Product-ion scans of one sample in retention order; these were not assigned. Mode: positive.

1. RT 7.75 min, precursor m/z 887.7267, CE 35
177.112(999) 350.257(603) 406.979(602) 450.655(563)
339.178(559) 133.086(554) 319.103(544) 154.830(466)
160.800(426) 97.101(320)

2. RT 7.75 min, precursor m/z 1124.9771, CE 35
560.502(999) 587.465(278) 133.086(138) 177.112(98)
1107.803(53) 385.367(38)

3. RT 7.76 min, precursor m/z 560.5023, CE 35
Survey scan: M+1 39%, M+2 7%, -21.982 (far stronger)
560.502(999) 173.460(54)

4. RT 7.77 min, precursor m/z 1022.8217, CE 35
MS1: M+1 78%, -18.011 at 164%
599.508(999) 121.101(937) 277.215(919) 493.392(878)
292.081(713) 946.307(699) 623.144(699) 615.497(683)
512.031(672) 532.591(661) 162.155(581) 163.881(572)
163.148(554) 165.833(508) 187.074(507) 131.874(458)
173.811(456) 161.134(428) 107.085(412) 104.129(346)

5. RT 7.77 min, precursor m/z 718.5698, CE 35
184.075(999) 86.097(80) 125.001(58) 577.524(46)
89.060(35)

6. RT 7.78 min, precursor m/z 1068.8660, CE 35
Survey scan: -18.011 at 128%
177.897(999) 252.248(999) 342.940(998) 348.742(967)
107.896(757) 139.059(708) 113.099(629)

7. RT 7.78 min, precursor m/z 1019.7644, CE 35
1019.767(999) 903.650(149) 885.031(99) 202.059(96)
206.972(95) 683.748(93) 283.906(91) 906.273(90)
210.995(81) 241.003(80) 106.931(67) 121.925(54)

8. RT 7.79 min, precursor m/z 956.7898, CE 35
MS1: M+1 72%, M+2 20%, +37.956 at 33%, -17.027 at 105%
875.712(999) 595.472(166) 613.482(129) 599.503(128)
597.488(92) 593.456(81) 261.222(68) 277.216(53)
145.101(52) 109.101(47) 119.085(47) 857.701(45)
121.101(45) 133.101(45) 131.085(41) 105.070(41)
175.148(38) 313.274(37) 259.206(37) 149.132(36)
173.133(35) 589.277(32) 135.117(32) 163.148(31)

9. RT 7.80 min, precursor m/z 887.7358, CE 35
133.086(999) 583.583(566) 177.112(462) 381.107(431)
752.204(428) 681.309(427) 140.930(295) 130.869(290)

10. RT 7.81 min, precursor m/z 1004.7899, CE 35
309.279(999) 1004.790(488) 615.499(108) 277.216(78)
505.352(70) 493.389(51) 545.383(46) 353.307(32)
179.143(31)

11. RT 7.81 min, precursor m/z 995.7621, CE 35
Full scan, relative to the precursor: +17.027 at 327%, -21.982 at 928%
995.751(999) 907.660(715) 517.708(377) 397.740(311)
269.975(305) 622.624(292) 313.766(276) 522.448(276)
440.815(273) 234.135(242) 119.085(232) 140.892(216)
131.030(210) 115.841(174) 111.843(157)

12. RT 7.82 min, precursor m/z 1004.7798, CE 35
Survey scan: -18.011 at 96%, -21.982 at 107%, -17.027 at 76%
309.279(999) 1004.789(363) 277.216(122) 615.497(95)
493.390(69) 505.353(57) 916.692(47) 121.101(45)
755.622(32) 161.133(31) 869.692(31) 745.251(31)

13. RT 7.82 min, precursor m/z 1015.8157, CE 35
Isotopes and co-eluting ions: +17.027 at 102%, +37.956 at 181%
575.503(999) 958.659(846) 417.122(730) 451.379(702)
827.557(702) 394.691(696) 217.038(640) 151.112(545)
124.876(540) 119.086(501) 100.110(495) 121.101(445)
106.883(414) 100.858(378)

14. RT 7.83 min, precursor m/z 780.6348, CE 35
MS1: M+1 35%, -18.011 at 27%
575.503(999) 507.365(637) 95.085(418) 500.233(347)
173.089(284) 91.051(201)

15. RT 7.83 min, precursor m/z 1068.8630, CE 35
509.687(999) 264.091(972) 305.234(969) 311.294(946)
289.040(799) 128.906(678)

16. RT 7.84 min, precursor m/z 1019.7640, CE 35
1019.765(999) 931.670(155) 111.092(139) 358.186(95)
400.877(93) 391.323(88) 179.970(83) 183.826(80)
136.865(75) 174.116(73) 157.044(70) 134.843(69)
131.085(67)

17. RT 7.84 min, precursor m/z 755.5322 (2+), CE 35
757.558(999) 184.073(602) 173.457(165) 757.620(132)
173.466(110) 147.357(102) 370.357(91) 147.368(69)
147.378(56) 869.820(56) 369.352(50) 1120.151(48)
440.981(46) 147.348(44) 835.725(43) 147.338(43)
735.145(40) 794.811(38) 729.222(37) 814.037(37)
231.160(36) 174.257(35) 276.223(35) 151.747(33)
133.086(33) 153.164(32) 141.804(31) 161.196(31)

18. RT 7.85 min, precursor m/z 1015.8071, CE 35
725.438(999) 222.959(905) 397.376(891) 388.251(890)
355.200(879) 196.253(870) 121.101(844) 190.986(827)
151.112(809) 109.101(790) 133.101(758) 174.929(729)
152.939(710) 131.070(628)

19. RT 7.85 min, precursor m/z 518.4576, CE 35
89.060(999) 151.096(700) 300.028(392) 473.126(388)
133.086(362) 180.103(359) 108.052(328) 473.163(308)
433.001(305) 346.656(287) 177.916(284) 145.828(269)

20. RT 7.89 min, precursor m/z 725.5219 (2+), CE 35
133.086(999) 685.436(519) 173.458(513) 177.112(444)
221.139(260) 725.522(254) 341.342(155) 199.125(132)
353.217(122) 717.511(113) 872.540(112) 717.007(102)
385.369(100) 916.570(90) 1124.824(84) 175.096(78)
309.190(73) 173.467(73) 960.593(70) 207.639(69)
397.245(69) 441.270(69) 1256.905(68) 1004.621(66)
1005.623(66) 1168.842(63) 1080.799(62) 883.349(61)

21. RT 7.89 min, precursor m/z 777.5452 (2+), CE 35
173.458(999) 508.371(369) 574.491(351) 227.128(337)
173.467(240) 482.356(221) 744.585(218) 507.367(186)
779.578(175) 481.354(150) 170.117(120) 1051.347(98)
576.507(81) 558.584(78) 480.334(76) 223.407(76)
997.755(74) 1545.749(74) 184.074(72) 262.099(70)
703.707(69) 287.398(69) 481.102(69) 446.401(68)
202.804(66) 271.235(65) 197.301(64) 133.086(63)

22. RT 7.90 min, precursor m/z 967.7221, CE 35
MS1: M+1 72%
879.632(999) 791.544(831) 861.621(436) 967.719(306)
949.709(150) 567.403(146) 779.543(122) 655.491(89)
335.220(76) 807.539(75) 509.288(63) 931.701(62)
597.377(60) 247.131(54) 637.481(54) 849.622(52)
579.366(43) 317.209(41) 763.549(40) 765.528(37)
761.532(36) 851.631(35) 790.536(32) 867.633(31)
825.550(31)

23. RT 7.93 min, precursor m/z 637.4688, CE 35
133.086(999) 89.059(896) 95.086(765) 359.256(671)
337.274(662) 530.252(515) 318.312(504) 134.032(493)
234.783(467) 79.962(429)

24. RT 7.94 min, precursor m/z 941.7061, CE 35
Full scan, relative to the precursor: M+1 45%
853.617(999) 941.706(420) 835.606(376) 923.695(305)
765.529(289) 701.498(189) 541.387(100) 713.497(87)
629.476(86) 740.593(86) 823.607(73) 905.686(72)
335.219(72) 683.489(65) 600.509(61) 597.375(57)
641.475(56) 611.464(55) 811.572(52) 247.130(51)
753.532(43) 279.093(41) 801.582(40) 600.399(40)
461.361(38) 684.492(37) 671.483(37) 783.573(34)

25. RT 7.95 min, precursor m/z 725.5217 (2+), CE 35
685.436(999) 173.458(406) 133.086(286) 177.112(169)
173.468(89) 341.342(54) 221.138(48) 453.322(43)
549.489(42) 730.402(38) 1031.797(38) 199.125(37)
1262.825(37) 691.547(37) 264.722(33)

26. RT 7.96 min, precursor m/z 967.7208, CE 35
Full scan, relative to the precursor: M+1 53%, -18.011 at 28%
879.632(999) 791.544(565) 861.621(441) 967.720(354)
949.709(226) 567.403(124) 727.514(119) 335.219(90)
655.490(90) 779.544(85) 849.622(82) 931.700(75)
766.608(74) 637.480(72) 739.514(70) 807.539(69)
597.378(66) 709.502(61) 247.131(59) 710.509(53)
317.208(49) 509.289(35) 862.632(33) 579.366(32)
639.423(31) 697.502(31) 761.533(31)

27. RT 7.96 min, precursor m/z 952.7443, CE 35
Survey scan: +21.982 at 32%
884.705(999) 865.647(997) 671.485(940) 335.220(899)
655.490(898) 641.512(619) 576.507(575) 95.085(574)
575.504(552) 105.974(434) 796.435(400) 397.989(377)
206.830(322) 133.086(318) 119.086(299) 260.794(293)
160.913(288) 149.810(272) 109.101(266) 105.970(264)

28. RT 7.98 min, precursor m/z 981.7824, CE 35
638.211(999) 525.587(965) 928.391(955) 151.857(654)
121.065(609) 115.029(594) 107.892(563) 107.085(544)
123.952(513)

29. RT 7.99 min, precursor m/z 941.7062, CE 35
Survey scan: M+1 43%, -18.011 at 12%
853.614(999) 941.702(827) 835.607(331) 923.695(279)
701.497(277) 713.497(188) 740.594(181) 541.388(102)
683.485(99) 905.685(96) 629.477(90) 461.362(90)
335.220(80) 684.495(78) 641.474(64) 611.464(61)
247.130(61) 823.606(61) 671.486(56) 801.584(54)
317.210(45) 685.461(42) 783.578(41) 765.528(39)
715.514(35) 755.581(35) 557.380(35) 279.094(34)

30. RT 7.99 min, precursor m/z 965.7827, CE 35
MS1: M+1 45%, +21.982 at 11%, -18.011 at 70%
109.101(999) 121.101(797) 107.085(710) 105.070(623)
131.086(614) 880.739(614) 261.222(539) 277.216(535)
149.132(531) 313.274(511) 590.487(497) 147.117(489)
896.734(479) 494.393(457) 574.490(445) 173.132(421)
243.211(409) 618.511(402) 117.070(399) 97.101(390)
119.086(385) 159.117(383) 467.375(379) 852.716(377)
262.225(366) 493.389(358) 302.142(356) 135.117(339)

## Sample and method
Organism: Homo sapiens
Instrument: Obitrap ID-X Tribrid
Run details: method: reversed-phase C18, positive ESI, lipidomics; time: 2-10 days (fresh, pre-placement); clinical group: deceased body donor; material: tibial bone; decomposition stage: Fresh
Dataset: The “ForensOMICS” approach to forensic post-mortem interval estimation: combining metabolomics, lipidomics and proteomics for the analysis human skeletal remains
